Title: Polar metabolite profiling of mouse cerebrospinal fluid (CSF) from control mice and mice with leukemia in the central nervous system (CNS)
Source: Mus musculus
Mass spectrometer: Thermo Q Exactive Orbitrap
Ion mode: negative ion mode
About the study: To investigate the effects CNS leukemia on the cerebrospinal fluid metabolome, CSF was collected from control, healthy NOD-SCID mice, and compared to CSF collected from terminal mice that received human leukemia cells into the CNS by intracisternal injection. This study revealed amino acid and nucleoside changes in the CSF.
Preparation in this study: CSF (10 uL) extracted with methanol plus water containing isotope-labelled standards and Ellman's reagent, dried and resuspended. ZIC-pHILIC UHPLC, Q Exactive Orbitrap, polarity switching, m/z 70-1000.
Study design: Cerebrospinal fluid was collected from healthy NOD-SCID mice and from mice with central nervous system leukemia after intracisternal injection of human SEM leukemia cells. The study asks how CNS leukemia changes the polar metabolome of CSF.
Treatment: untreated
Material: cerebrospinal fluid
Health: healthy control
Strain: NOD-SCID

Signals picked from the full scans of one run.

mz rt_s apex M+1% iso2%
430.018 430 1.4e6 15 -
306.053 430 1.3e6 - -
344.031 430 8.1e5 - -
148.062 430 7.7e5 - -
144.067 430 7.4e5 - -
403.089 430 5.8e5 - -
178.072 430 5.6e5 - -
206.067 430 4.8e5 - -
337.059 430 4.1e5 - -
321.028 430 3.9e5 - -
217.083 430 3.9e5 - -
278.057 430 3.8e5 - -
433.080 431 1.2e6 17 -
327.057 431 3.7e6 11 -
119.035 431 2.5e6 - -
369.014 431 2.3e6 - -
173.002 431 1.1e6 - -
305.069 431 8.2e5 - -
386.974 431 7.8e5 - -
464.073 431 5.3e5 - -
217.003 431 5.3e5 - -
473.075 431 4.6e5 - -
537.009 431 4.5e5 - -
322.123 431 4.5e5 - -
319.085 431 4.0e5 - -
359.044 433 5.8e5 - -
187.073 433 3.1e6 - -
507.081 433 3.0e6 16 -
379.069 433 3.0e6 5 -
151.051 433 2.6e6 - -
465.070 433 2.5e6 9 -
362.042 433 2.1e6 - -
290.058 433 2.0e6 - -
259.046 433 1.9e6 - -
315.073 433 1.9e6 9 -
169.018 433 1.8e6 - -
116.035 433 1.8e6 - -
313.057 433 1.8e6 - -
161.046 433 1.6e6 - -
389.074 433 1.6e6 36 95
421.080 433 1.5e6 - -
147.066 433 1.4e6 - -
258.062 433 1.4e6 - -
349.059 433 1.4e6 - -
368.982 433 1.3e6 - -
539.007 433 1.3e6 28 -
588.040 433 1.3e6 33 -
133.051 433 1.2e6 - -
271.057 433 1.1e6 - -
364.058 433 1.1e6 - -
169.062 433 1.1e6 - -
495.081 433 8.9e5 - -
378.074 433 8.5e5 - -
111.020 433 8.3e5 - -
335.079 433 8.3e5 - -
318.064 433 8.2e5 - -
506.083 433 7.8e5 - -
347.063 433 7.7e5 - -
228.052 433 7.3e5 - -
403.069 433 7.2e5 - -
168.030 433 6.1e5 - -
273.062 433 6.1e5 - -
227.068 433 6.0e5 - -
373.059 433 5.9e5 - -
276.073 433 5.8e5 - -
375.075 433 5.3e5 - -
557.986 433 5.0e5 - -
401.073 433 4.7e5 - -
289.141 433 4.6e5 - -
281.051 433 4.6e5 - -
275.089 433 4.4e5 - -
315.053 433 4.3e5 - -
271.027 433 4.0e5 - -
279.072 433 3.9e5 - -
462.094 433 3.8e5 - -
316.048 433 3.7e5 - -
292.011 434 3.3e6 17 -
435.060 434 2.6e6 16 -
363.075 434 2.4e6 - -
387.059 434 1.2e6 - -
406.068 434 1.2e6 - -
463.091 434 1.1e6 - -
569.019 434 1.1e6 - -
451.091 434 7.5e5 - -
447.060 434 7.3e5 - -
441.070 434 4.5e5 - -
417.069 434 4.3e5 - -
189.041 435 4.5e6 - -
146.046 435 4.4e6 - -
329.019 435 3.9e6 - -
173.026 435 3.6e6 - -
155.046 435 3.6e6 - -
204.051 435 3.5e6 - -
319.048 435 3.3e6 14 -
246.030 435 3.1e6 - -
393.049 435 3.0e6 - -
122.086 435 2.9e6 - -
142.015 435 2.6e6 - -
419.065 435 2.5e6 14 -
395.047 435 2.5e6 - -
230.010 435 2.5e6 - -
143.035 435 2.4e6 - -
419.051 435 2.3e6 - -
131.035 435 2.3e6 - -
247.046 435 2.1e6 - -
364.070 435 2.1e6 19 -
229.036 435 2.0e6 - -
202.041 435 2.0e6 - -
275.021 435 1.9e6 - -
361.045 435 1.9e6 - -
557.020 435 1.8e6 25 -
389.054 435 1.8e6 - -
165.067 435 1.6e6 - -
125.991 435 1.6e6 - -
418.068 435 1.5e6 - -
175.025 435 1.5e6 - -
140.035 435 1.5e6 - -
437.075 435 1.5e6 - -
329.052 435 1.4e6 - -
137.036 435 1.4e6 - -
144.030 435 1.4e6 - -
479.086 435 1.4e6 - -
83.014 435 1.4e6 - -
152.035 435 1.3e6 - -
274.057 435 1.3e6 - -
91.249 435 1.3e6 - -
452.041 435 1.3e6 - -
124.040 435 1.3e6 - -
504.987 435 1.2e6 - -
347.044 435 1.2e6 - -
395.064 435 1.2e6 - -
73.030 435 1.1e6 - -
120.038 435 1.1e6 - -
183.030 435 1.1e6 - -
579.103 435 1.1e6 - -
122.007 435 1.1e6 - -
345.064 435 1.1e6 - -
320.080 435 1.0e6 - -
303.073 435 1.0e6 - -
112.012 435 9.8e5 - -
234.062 435 9.5e5 - -
273.073 435 9.4e5 - -
400.056 435 9.2e5 - -
378.989 435 8.8e5 - -
220.083 435 8.4e5 - -
384.051 435 8.4e5 - -
237.062 435 8.3e5 - -
246.062 435 8.2e5 - -
248.078 435 8.2e5 - -
188.057 435 8.0e5 - -
150.002 435 7.9e5 - -
392.053 435 7.8e5 - -
288.073 435 7.8e5 - -
255.062 435 7.7e5 - -
327.036 435 7.6e5 - -
418.081 435 7.2e5 - -
409.081 435 7.2e5 - -
388.058 435 7.2e5 - -
157.014 435 6.5e5 - -
303.084 435 6.4e5 - -
215.056 435 6.2e5 - -
399.072 435 6.2e5 - -
434.063 435 6.2e5 - -
112.040 435 6.1e5 - -
185.046 435 5.8e5 - -
385.090 435 5.7e5 - -
123.015 435 5.5e5 - -
359.030 435 5.3e5 - -
333.084 435 5.0e5 - -
416.052 435 4.8e5 - -
230.067 435 4.8e5 - -
255.051 435 4.7e5 - -
517.064 435 4.6e5 - -
519.081 435 4.5e5 - -
313.105 435 4.3e5 - -
270.062 435 4.2e5 - -
591.103 435 4.1e5 - -
301.981 435 4.0e5 - -
533.096 435 4.0e5 - -
315.027 435 3.9e5 - -
342.084 435 3.9e5 - -
402.072 435 3.8e5 - -
470.094 435 3.8e5 - -
300.073 436 3.3e6 14 -
277.038 436 3.2e6 - -
318.051 436 2.3e6 - -
272.972 436 1.9e6 - -
301.038 436 1.6e6 - -
401.041 436 1.3e6 - -
537.091 436 1.2e6 - -
536.107 436 6.0e5 - -
551.106 436 5.7e5 - -
446.062 436 5.3e5 - -
127.004 436 4.9e6 - -
113.024 436 3.5e6 - -
169.014 436 3.1e6 - -
593.960 436 2.5e6 28 15
277.057 436 2.5e6 - -
199.025 436 2.2e6 - -
276.053 436 2.2e6 - -
